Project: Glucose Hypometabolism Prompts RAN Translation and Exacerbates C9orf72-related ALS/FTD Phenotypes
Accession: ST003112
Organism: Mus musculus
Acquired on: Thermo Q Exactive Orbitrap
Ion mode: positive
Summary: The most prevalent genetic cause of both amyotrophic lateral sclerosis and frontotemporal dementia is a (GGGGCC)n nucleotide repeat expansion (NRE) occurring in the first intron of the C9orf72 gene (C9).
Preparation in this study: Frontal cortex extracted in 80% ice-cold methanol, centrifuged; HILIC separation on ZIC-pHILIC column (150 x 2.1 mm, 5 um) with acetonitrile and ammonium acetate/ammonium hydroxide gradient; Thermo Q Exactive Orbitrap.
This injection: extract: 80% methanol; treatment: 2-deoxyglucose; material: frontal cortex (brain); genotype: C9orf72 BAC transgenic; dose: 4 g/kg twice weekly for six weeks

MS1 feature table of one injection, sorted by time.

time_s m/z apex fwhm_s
637 119.058 8.0e4 12
637 186.123 7.9e4 22
637 206.077 6.7e4 25
637 289.034 6.3e4 10
637 128.081 6.1e4 26
637 168.065 6.1e4 22
637 152.081 6.0e4 10
637 189.098 5.5e4 11
637 252.143 5.2e4 15
637 228.231 4.6e4 11
637 101.034 4.5e4 8
637 271.150 3.5e4 7
638 117.066 4.2e5 11
638 291.154 2.5e5 8
638 155.042 1.0e5 8
638 185.032 7.5e4 15
638 223.092 7.4e4 10
638 140.070 5.5e4 24
638 251.184 4.8e4 29
638 97.039 4.5e4 8
638 182.081 4.3e4 14
638 134.057 4.2e4 10
638 237.910 4.2e4 11
638 96.063 4.1e4 17
638 224.185 3.8e4 18
640 228.110 4.3e5 10
640 438.200 3.1e5 7
640 249.095 2.7e5 10
640 181.108 2.3e5 10
640 272.171 1.4e5 17
640 236.123 1.4e5 10
640 204.134 1.3e5 12
640 209.103 1.2e5 11
640 146.081 1.0e5 18
640 341.077 9.6e4 10
640 329.148 8.1e4 8
640 164.081 7.9e4 12
640 122.071 7.5e4 6
640 146.165 6.4e4 13
640 180.076 5.2e4 10
640 265.069 5.1e4 6
640 157.060 5.0e4 11
640 127.050 4.9e4 17
640 466.090 4.8e4 7
640 115.050 4.7e4 23
640 138.066 4.5e4 14
640 161.070 4.5e4 17
640 244.165 3.5e4 12
641 241.049 1.8e5 25
641 165.051 1.2e5 24
641 276.165 1.0e5 16
641 442.168 8.8e4 10
641 301.186 7.9e4 7
641 102.066 7.5e4 34
641 245.073 7.3e4 8
641 185.103 7.1e4 6
641 312.177 6.3e4 16
641 158.165 6.3e4 17
641 278.145 6.1e4 7
641 199.038 5.6e4 16
641 591.105 5.3e4 7
641 319.125 5.1e4 5
641 255.144 4.2e4 11
642 206.113 1.3e5 10
642 217.060 9.1e4 12
642 144.138 6.6e4 4
642 681.146 5.9e4 5
642 129.102 5.6e4 25
642 220.081 5.5e4 8
642 610.181 4.9e4 11
642 556.132 4.9e4 7
642 487.261 4.4e4 7
642 160.096 4.3e4 22
642 144.101 3.9e4 20
642 125.107 3.4e4 18
643 218.149 3.5e5 11
643 122.081 1.4e5 23
643 124.039 1.1e5 20
643 195.002 1.1e5 12
643 138.054 9.0e4 28
643 112.075 7.8e4 22
643 168.076 5.3e4 17
643 401.213 4.8e4 12
643 290.268 4.3e4 6
643 236.112 4.1e4 12
643 137.107 3.9e4 13
644 427.150 1.7e5 13
644 168.123 1.6e5 51
644 173.020 1.2e5 10
644 254.018 1.0e5 10
644 362.131 1.0e5 13
644 119.089 8.5e4 47
644 288.118 8.3e4 16
644 150.076 8.0e4 11
644 155.081 7.7e4 20
644 156.138 6.4e4 26
644 323.144 5.8e4 8
644 228.195 5.2e4 12
644 305.181 4.5e4 5
646 453.099 1.9e5 8
646 156.069 1.3e5 16
646 434.223 1.3e5 18
646 260.026 1.1e5 12
646 120.102 9.7e4 22
646 192.065 9.6e4 8
646 210.112 8.7e4 19
646 172.115 7.6e4 23
646 646.173 7.3e4 6
646 304.095 4.8e4 5
646 205.060 4.8e4 12
646 182.047 4.6e4 19
646 126.091 3.8e4 18
646 291.033 3.4e4 5
647 163.053 1.8e5 25
647 303.050 1.6e5 10
647 169.079 7.7e4 37
647 156.085 7.0e4 13
647 184.027 6.0e4 10
647 270.147 5.7e4 28
647 245.043 5.0e4 7
647 332.561 4.7e4 5
647 385.040 4.1e4 6
647 131.117 3.8e4 8
647 146.060 3.5e4 16
648 241.139 3.3e5 7
648 320.036 2.2e5 11
648 250.092 1.4e5 14
648 473.118 1.3e5 8
648 270.108 1.2e5 7
648 298.096 1.2e5 11
648 456.184 9.7e4 8
648 294.039 8.9e4 10
648 114.055 7.9e4 34
648 173.092 7.4e4 22
648 319.039 6.7e4 8
648 72.081 6.7e4 20
648 420.161 6.4e4 12
648 155.117 5.3e4 23
648 134.071 5.0e4 13
648 82.048 4.9e4 36
648 135.055 4.8e4 17
648 223.058 4.2e4 13
648 139.018 4.1e4 24
648 145.133 4.1e4 18
648 360.139 3.7e4 8
649 175.107 5.3e5 25
649 320.203 5.3e5 20
649 112.087 4.9e5 18
649 170.092 4.3e5 28
649 157.073 4.2e5 8
649 198.084 3.0e5 7
649 252.107 2.2e5 11
649 121.068 1.8e5 6
649 231.064 1.6e5 8
649 164.091 1.3e5 17
649 389.344 1.1e5 23
649 179.128 1.0e5 8
649 155.053 1.0e5 14
649 318.176 9.3e4 10
649 148.082 8.9e4 8
649 194.057 8.5e4 10
649 180.112 8.0e4 6
649 260.134 7.1e4 10
649 213.093 6.8e4 10
649 246.144 6.6e4 13
649 82.052 6.5e4 5
649 120.080 6.3e4 30
649 262.140 5.7e4 10
649 213.123 5.7e4 24
649 126.066 5.6e4 16
649 132.085 5.3e4 11
649 207.076 5.3e4 7
649 172.169 5.2e4 12
649 279.118 5.0e4 7
649 253.179 5.0e4 20
650 349.116 4.3e5 16
650 263.111 3.6e5 8
650 88.039 2.6e5 8
650 136.096 2.3e5 13
650 370.171 2.1e5 8
650 279.100 1.8e5 28
650 234.076 1.7e5 17
650 350.100 1.5e5 8
650 268.103 1.4e5 16
650 177.100 1.3e5 8
650 205.104 1.2e5 6
650 343.163 1.2e5 23
650 181.162 1.1e5 46
650 148.042 1.1e5 10
650 481.250 1.1e5 5
650 204.122 9.4e4 7
650 389.176 9.1e4 11
650 190.107 8.9e4 16
650 239.138 8.8e4 14
650 150.013 7.0e4 6
650 250.050 6.3e4 11
650 522.201 5.2e4 11
650 416.224 5.1e4 5
652 113.071 2.3e5 12
652 713.064 2.1e5 7
